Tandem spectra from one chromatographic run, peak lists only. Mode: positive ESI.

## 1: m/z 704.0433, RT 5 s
peak_mz	602.0273	644.0090	645.0124
RelativeIntensity	69	999	168

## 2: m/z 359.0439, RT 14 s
peak_mz	126.9744	132.0039	146.0198	189.0612	199.9899	204.0244	226.0064	255.0322	257.0486	269.0485	270.0526	301.0384	315.0546	359.0438
RelativeIntensity	81	198	105	70	414	206	98	217	157	999	83	385	76	639

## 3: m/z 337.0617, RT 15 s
peak_mz	132.0032	138.0527	146.0188	160.0345	175.0455	178.0089	203.0770	204.0245	217.0552	221.0502	233.0508	261.0462	279.0565	337.0618
RelativeIntensity	428	115	344	87	194	234	303	655	97	87	166	118	660	999

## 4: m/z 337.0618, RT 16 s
peak_mz	132.0031	138.0523	146.0188	160.0346	175.0456	178.0089	203.0767	204.0243	221.0517	233.0507	247.0672	261.0461	279.0568	337.0620
RelativeIntensity	543	142	368	93	201	234	351	714	104	177	93	176	611	999

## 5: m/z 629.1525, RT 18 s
peak_mz	315.0802	337.0620	338.0652
RelativeIntensity	101	999	126

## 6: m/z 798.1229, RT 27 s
peak_mz	160.0757	161.0789	177.1019	178.1063	622.0294
RelativeIntensity	999	103	192	37	99

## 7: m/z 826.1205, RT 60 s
peak_mz	188.0705	189.0725	205.0973	622.0302	623.0309
RelativeIntensity	370	40	111	999	186

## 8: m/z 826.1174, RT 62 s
peak_mz	146.0585	188.0709	189.0730	205.0965	622.0282	623.0303	624.0309
RelativeIntensity	31	348	51	120	999	136	30

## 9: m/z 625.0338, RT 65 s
peak_mz	477.9889	540.0066	558.0167	622.0287	623.0318
RelativeIntensity	47	124	43	999	180

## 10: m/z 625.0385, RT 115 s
peak_mz	477.9898	540.0060	558.0173	622.0290	623.0315
RelativeIntensity	47	121	37	999	180

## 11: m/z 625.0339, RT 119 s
peak_mz	477.9897	540.0073	558.0170	622.0283	623.0317
RelativeIntensity	43	103	37	999	178

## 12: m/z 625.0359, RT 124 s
peak_mz	477.9910	540.0067	558.0164	622.0289	623.0323
RelativeIntensity	44	121	37	999	187

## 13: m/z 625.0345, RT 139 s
peak_mz	477.9892	540.0051	558.0176	622.0288	623.0323
RelativeIntensity	41	110	32	999	165

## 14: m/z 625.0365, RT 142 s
peak_mz	477.9880	540.0059	558.0169	622.0289	623.0314
RelativeIntensity	38	107	33	999	159

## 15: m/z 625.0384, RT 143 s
peak_mz	477.9902	540.0063	558.0160	622.0287	623.0320
RelativeIntensity	46	120	41	999	185

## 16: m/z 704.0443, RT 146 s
peak_mz	602.0177	644.0095	645.0092	646.0163
RelativeIntensity	66	999	132	54

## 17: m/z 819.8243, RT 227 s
peak_mz	175.1195	445.2491	636.1887	677.8054	761.8242	762.3303	770.8354	771.3373	771.8395	772.3424	772.8392	779.8382	780.3389	819.8215
RelativeIntensity	128	105	43	88	49	44	999	764	404	120	46	51	59	681

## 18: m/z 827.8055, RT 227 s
peak_mz	175.1223	445.2545	685.7817	769.8148	770.3162	770.8140	772.8149	778.8193	779.3207	779.8175	780.3143	781.8303	782.3301	827.7994
RelativeIntensity	137	141	220	264	236	203	173	999	783	374	138	403	154	563

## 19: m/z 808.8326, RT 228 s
peak_mz	175.1185	256.0938	313.1149	428.1432	442.1590	445.2530	574.2952	575.2972	645.3319	646.3332	758.4173	759.8441	760.3439	808.8318
RelativeIntensity	254	441	374	196	294	710	553	201	999	303	430	313	272	445

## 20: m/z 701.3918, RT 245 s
peak_mz	502.0169	644.0048	645.0273	701.3969
RelativeIntensity	50	336	61	999

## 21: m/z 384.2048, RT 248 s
peak_mz	341.2432	384.2033
RelativeIntensity	231	999

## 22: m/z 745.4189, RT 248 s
peak_mz	133.0851	745.4182
RelativeIntensity	43	999

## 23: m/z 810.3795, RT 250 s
peak_mz	172.1325	311.1594	329.1707	339.1552	357.1671	396.1772	414.1841	445.2526	543.2313	574.2963	645.3315	715.2741	758.4150	810.3794
RelativeIntensity	275	288	999	377	496	467	324	545	632	404	978	486	479	679

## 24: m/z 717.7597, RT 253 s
peak_mz	120.0809	177.0871	469.6629	470.1653	482.6531	527.1788	527.6788	542.1883	615.7202	682.2413	682.7413	709.2495	709.7520	717.7592
RelativeIntensity	481	145	169	108	128	125	74	97	84	174	138	94	78	999

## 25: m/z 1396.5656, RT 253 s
peak_mz	611.2437	657.2870	740.2841	741.2794	852.3019	869.3273	870.3205	909.3269	926.3489	927.3442	1073.4174	1074.4130	1220.4836	1221.4789
RelativeIntensity	383	426	999	524	292	692	343	316	673	340	814	601	409	343

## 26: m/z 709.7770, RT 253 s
peak_mz	120.0807	121.0834	159.0772	177.0875	207.1129	235.1087	268.1303	324.1545	337.1513	346.1382	382.1712	497.2002	550.2264	679.2681
RelativeIntensity	999	88	72	535	102	134	61	99	45	77	46	45	84	56

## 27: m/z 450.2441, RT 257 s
peak_mz	89.0603	133.0890	177.1146	196.0818	217.0869	229.0696	262.1323	447.2325	447.7243	450.2434
RelativeIntensity	52	61	35	43	36	34	29	73	42	999

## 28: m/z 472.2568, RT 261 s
peak_mz	133.0847	144.0786	277.0965	469.2497	469.7523	472.2563
RelativeIntensity	63	33	50	58	66	999

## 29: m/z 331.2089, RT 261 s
peak_mz	241.0963	242.1019	253.0761	329.1943	331.2105
RelativeIntensity	144	45	56	119	999

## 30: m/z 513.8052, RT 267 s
peak_mz	511.3207	512.3033
RelativeIntensity	999	941

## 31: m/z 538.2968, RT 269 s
peak_mz	89.0591	177.1118	188.1022	198.1465	535.2936	535.7924	536.2789	538.2968
RelativeIntensity	61	46	35	43	64	42	35	999

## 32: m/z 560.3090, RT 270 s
peak_mz	89.0625	166.0889	177.1113	329.2096	557.2972	557.8019	558.2761	558.3165	560.3098
RelativeIntensity	21	24	36	18	26	43	18	26	999

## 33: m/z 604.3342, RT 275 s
peak_mz	89.0605	131.0704	601.3268	604.3354
RelativeIntensity	52	57	64	999

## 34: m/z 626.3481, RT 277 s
peak_mz	393.9753	478.9915	541.0092	559.0137	622.0280	623.0324	624.0335	626.3473
RelativeIntensity	31	35	91	30	46	999	330	195

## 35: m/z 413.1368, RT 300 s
peak_mz	135.1160	142.9380	144.9350	145.1000	159.1169	184.1229	197.1297	198.1370	211.1449	213.1628	214.1703	253.1960	254.1980	271.2056
RelativeIntensity	45	999	164	63	148	43	144	54	37	84	45	150	61	57

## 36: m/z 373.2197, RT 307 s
peak_mz	270.4751	279.4801	288.4842	290.4787	297.4859	306.4964	307.4882	331.2193	353.9600	373.2194
RelativeIntensity	47	29	63	45	34	30	63	43	37	999

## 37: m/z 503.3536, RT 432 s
peak_mz	467.2939	468.3050	487.3354	503.3555
RelativeIntensity	141	43	40	999

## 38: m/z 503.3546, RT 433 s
peak_mz	467.2969	501.3195	503.3571
RelativeIntensity	190	50	999

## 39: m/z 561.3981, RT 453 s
peak_mz	215.1237	385.1989	561.3985
RelativeIntensity	43	47	999

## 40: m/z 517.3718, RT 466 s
peak_mz	164.9193	343.2236	344.2281	517.3708
RelativeIntensity	39	93	57	999

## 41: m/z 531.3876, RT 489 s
peak_mz	528.3937	529.3439	529.3931	531.3897
RelativeIntensity	212	31	67	999

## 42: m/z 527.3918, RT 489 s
peak_mz	80.9470	123.0428	237.1056	267.1233	327.2017	525.3507	525.8524	527.3914
RelativeIntensity	19	24	19	24	19	196	62	999

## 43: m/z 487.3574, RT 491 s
peak_mz	263.0461	264.0503	319.1105	320.1163	375.1732	376.1760	431.2330	485.3219	487.3604
RelativeIntensity	539	55	660	191	999	391	134	83	701

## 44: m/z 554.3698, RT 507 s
peak_mz	361.2404	550.6247	551.6302	552.6414	554.3714
RelativeIntensity	61	47	663	125	999

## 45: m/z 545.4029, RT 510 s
peak_mz	254.8275	545.4044
RelativeIntensity	23	999

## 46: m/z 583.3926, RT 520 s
peak_mz	558.0193	583.3932
RelativeIntensity	37	999

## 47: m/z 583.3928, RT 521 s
peak_mz	123.0418	558.0148	580.6102	581.3617	583.3920
RelativeIntensity	35	41	55	51	999

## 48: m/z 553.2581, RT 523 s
peak_mz	298.3482	361.2336	550.6288	551.6339	553.2590
RelativeIntensity	58	39	999	486	488

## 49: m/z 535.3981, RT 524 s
peak_mz	80.9492	139.1116	339.2523	340.2509	341.2585	499.3376	532.3660	533.3693	535.3992
RelativeIntensity	72	64	999	154	70	52	53	83	129

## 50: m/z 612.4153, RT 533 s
peak_mz	80.9482	123.0417	209.0813	237.1080	253.1060	283.2652	284.2680	311.2944	323.1522	337.1688	609.3264	609.3892	610.5857	612.4148
RelativeIntensity	41	85	49	56	42	113	40	46	68	41	41	71	47	999

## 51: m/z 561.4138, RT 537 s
peak_mz	123.0407	181.0833	197.0788	209.0788	282.2830	301.2095	310.3106	337.2336	339.2534	340.2543	559.2995	559.4215	559.5164	561.4148
RelativeIntensity	58	41	29	26	50	45	42	34	27	28	31	288	67	999

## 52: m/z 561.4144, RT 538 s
peak_mz	282.2770	283.1909	310.3162	339.2498	559.1321	559.4058	561.4149
RelativeIntensity	134	103	87	69	279	276	999

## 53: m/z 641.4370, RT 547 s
peak_mz	80.9481	209.0743	233.1160	257.1784	283.2653	284.2693	295.1499	311.2948	312.2991	391.2403	638.3926	638.6104	639.6038	641.4333
RelativeIntensity	47	51	57	47	247	172	45	258	96	47	69	71	80	999

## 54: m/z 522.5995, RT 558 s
peak_mz	107.0838	519.4019	522.6005
RelativeIntensity	25	25	999

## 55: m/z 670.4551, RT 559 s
peak_mz	137.0578	184.8887	191.0297	196.8676	283.2696	311.2961	312.2957	327.1393	493.3289	668.6309	670.4603
RelativeIntensity	46	50	36	40	61	101	79	36	36	37	999

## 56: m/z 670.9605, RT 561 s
peak_mz	186.0757	237.1131	251.0923	283.2626	311.2928	312.3045	425.2198	670.9589
RelativeIntensity	64	65	74	109	129	77	83	999

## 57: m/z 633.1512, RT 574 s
peak_mz	181.0853	223.0639	224.0679	225.0646	268.0007	287.0102	299.0585	300.0654	355.0728	356.0726	357.0694	358.0764	373.0972	633.1512
RelativeIntensity	19	21	25	23	33	29	48	19	44	46	110	41	23	999

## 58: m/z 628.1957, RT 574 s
peak_mz	223.0641	224.0668	225.0452	266.9991	281.0518	282.0556	285.0126	299.0629	355.0712	356.0708	357.0719	359.0312	371.1039	429.0897
RelativeIntensity	483	91	200	107	232	84	278	312	999	273	111	184	198	96

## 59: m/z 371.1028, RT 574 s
peak_mz	162.9080	266.9978	267.9937	285.0094	286.0110	287.0111	368.4274	369.4294
RelativeIntensity	55	199	54	137	82	65	999	383

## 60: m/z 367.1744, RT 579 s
peak_mz	123.0398	125.0932	193.0854
RelativeIntensity	605	460	999

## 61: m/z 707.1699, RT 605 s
peak_mz	223.0675	299.0651	301.0580	355.0685	356.0683	357.0701	358.0751	359.0248	367.1771	371.0991	372.1064	429.0936	431.0919	707.1702
RelativeIntensity	40	38	28	57	29	85	32	32	26	31	26	28	27	999

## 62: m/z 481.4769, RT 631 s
peak_mz	95.0872	123.0421	209.0756	225.2329	226.2173	227.2209	243.2417	251.0891	251.1223	254.2473	281.2971	282.2793	283.2846	299.3055
RelativeIntensity	54	66	65	188	968	123	143	65	49	67	130	999	220	130

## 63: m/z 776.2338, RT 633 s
peak_mz	223.0638	281.0507	285.0114	299.0635	300.0638	341.0197	355.0707	356.0716	357.0684	359.0286	361.0305	371.1047	372.1013	429.0900
RelativeIntensity	317	114	215	283	108	135	999	360	180	365	89	192	99	188

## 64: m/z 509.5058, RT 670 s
peak_mz	226.2175	253.2666	254.2496	255.2548	271.2742	281.2970	282.2800	283.2836	299.3077	310.3117	311.3149	327.3359	507.3285	509.5015
RelativeIntensity	212	130	999	167	112	150	914	278	97	199	58	67	83	54

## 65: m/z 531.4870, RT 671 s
peak_mz	113.0592	123.0420	179.1096	181.0837	197.0788	221.1215	237.1125	255.1211	267.1204	269.1348	271.1166	295.1560	529.4101	531.4915
RelativeIntensity	53	101	73	92	66	54	53	50	55	48	54	55	49	999

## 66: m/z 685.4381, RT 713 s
peak_mz	685.4382
RelativeIntensity	999

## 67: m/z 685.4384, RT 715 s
peak_mz	685.4381
RelativeIntensity	999

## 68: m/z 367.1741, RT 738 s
peak_mz	123.0429	139.0725	165.0514	177.0912	179.0695	181.0854	183.0648	193.0841	237.1122	307.1515	309.1644	365.1589	365.1898	367.1699
RelativeIntensity	619	583	877	599	928	649	771	999	806	751	791	654	791	801

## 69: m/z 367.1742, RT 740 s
peak_mz	123.0439	137.0571	163.0748	179.0689	181.0832	193.0863	209.0790	223.0957	237.1102	279.1548	293.1383	365.1556	365.1950	367.1721
RelativeIntensity	533	404	439	669	400	746	948	699	739	369	435	420	999	517

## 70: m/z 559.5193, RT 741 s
peak_mz	123.0419	137.0574	177.0892	179.0719	181.0830	197.0792	209.0816	237.1086	251.1266	255.1211	297.1399	311.1453	557.4062	559.5184
RelativeIntensity	107	71	47	42	104	139	58	49	82	86	41	45	53	999

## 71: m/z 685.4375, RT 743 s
peak_mz	123.0414	137.0623	179.0667	181.0866	197.0793	209.0784	211.0937	235.1320	255.1215	271.1129	329.1554	367.2103	383.1612	685.4378
RelativeIntensity	174	64	90	113	89	98	63	65	99	55	70	62	79	999

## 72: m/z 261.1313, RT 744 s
peak_mz	121.0676	147.0819	161.0931	261.1308
RelativeIntensity	53	103	100	999

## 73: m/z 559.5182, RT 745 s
peak_mz	123.0419	137.0580	181.0824	183.0643	197.0803	209.0782	221.1170	223.0931	235.1314	237.1103	239.0880	255.1206	267.1221	559.5211
RelativeIntensity	115	53	54	70	78	69	52	47	44	59	50	49	64	999

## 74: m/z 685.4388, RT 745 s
peak_mz	123.0423	137.0606	181.0851	197.0794	209.0806	237.1116	251.1248	279.1562	311.1489	323.1460	329.1617	683.3440	683.4316	685.4399
RelativeIntensity	165	68	60	87	132	65	66	71	59	70	86	67	92	999

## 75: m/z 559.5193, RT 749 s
peak_mz	123.0426	137.0556	158.9645	181.0877	193.0845	195.0997	209.0765	223.0956	255.1221	271.1181	313.1628	557.3677	557.4389	559.5190
RelativeIntensity	65	52	56	96	90	57	76	82	96	60	54	56	54	999

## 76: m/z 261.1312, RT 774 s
peak_mz	132.9850	161.0938	164.1109	189.0891	206.1163	259.1138	261.1300
RelativeIntensity	51	54	75	51	67	107	999

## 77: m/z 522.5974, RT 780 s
peak_mz	90.9769	123.0414	181.0833	191.0302	197.0810	208.8929	239.0879	251.1229	270.3199	277.1343	309.1721	463.2622	520.2473	522.6008
RelativeIntensity	29	66	38	45	38	26	26	28	39	31	27	25	31	999

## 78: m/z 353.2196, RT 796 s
peak_mz	124.0880	148.0868	190.0948	224.9398	230.1405	231.1446
RelativeIntensity	223	529	34	39	999	175

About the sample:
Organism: Homo sapiens
Instrument: maXis
Preparation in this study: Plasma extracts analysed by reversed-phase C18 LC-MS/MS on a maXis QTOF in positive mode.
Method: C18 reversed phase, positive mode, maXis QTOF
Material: blood plasma
Data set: ONR - Human-Plasma - QTOF
Repository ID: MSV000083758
